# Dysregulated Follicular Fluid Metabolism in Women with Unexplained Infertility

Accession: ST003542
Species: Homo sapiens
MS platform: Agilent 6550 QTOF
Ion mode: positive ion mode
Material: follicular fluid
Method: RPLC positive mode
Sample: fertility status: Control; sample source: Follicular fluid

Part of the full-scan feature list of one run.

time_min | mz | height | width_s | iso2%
9.46 | 240.2666 | 1.0e4 | 28 | -
9.46 | 429.2959 | 1.0e4 | 29 | -
9.46 | 353.2420 | 9.3e3 | 26 | -
9.46 | 463.3377 | 9.3e3 | 38 | -
9.46 | 375.2864 | 8.9e3 | 25 | -
9.46 | 441.3685 | 8.7e3 | 71 | -
9.46 | 301.1399 | 8.4e3 | 85 | -
9.46 | 419.2919 | 7.2e3 | 17 | -
9.46 | 504.3036 | 7.1e3 | 15 | -
9.46 | 411.2858 | 6.7e3 | 25 | -
9.46 | 354.3333 | 5.9e3 | 50 | -
9.46 | 529.3336 | 5.7e3 | 35 | -
9.46 | 288.2664 | 5.4e3 | 28 | -
9.46 | 810.5500 | 5.2e3 | 28 | -
9.46 | 394.3289 | 5.2e3 | 32 | -
9.46 | 425.3010 | 4.8e3 | 25 | -
9.46 | 313.2133 | 4.7e3 | 53 | -
9.46 | 403.3172 | 4.4e3 | 42 | -
9.46 | 395.3289 | 4.2e3 | 16 | -
9.46 | 504.4281 | 4.1e3 | 20 | -
9.46 | 205.0844 | 3.7e3 | 42 | -
9.46 | 412.2856 | 3.7e3 | 28 | -
9.46 | 382.3229 | 3.6e3 | 20 | -
9.46 | 254.2820 | 3.5e3 | 20 | -
9.46 | 389.3007 | 3.5e3 | 26 | -
9.46 | 928.6110 | 3.4e3 | 25 | -
9.46 | 418.3337 | 3.3e3 | 38 | -
9.46 | 268.2620 | 3.3e3 | 28 | -
9.46 | 300.2849 | 3.2e3 | 22 | -
9.46 | 342.2616 | 3.1e3 | 48 | -
9.46 | 295.2283 | 3.1e3 | 25 | -
9.46 | 321.2083 | 3.0e3 | 12 | -
9.46 | 463.2858 | 2.8e3 | 20 | -
9.46 | 247.1668 | 2.8e3 | 18 | -
9.46 | 417.2941 | 2.8e3 | 20 | -
9.46 | 553.4133 | 2.7e3 | 19 | -
9.46 | 529.8275 | 2.6e3 | 15 | -
9.46 | 153.1258 | 2.6e3 | 20 | -
9.46 | 167.0696 | 2.6e3 | 25 | -
9.46 | 372.3424 | 2.6e3 | 25 | -
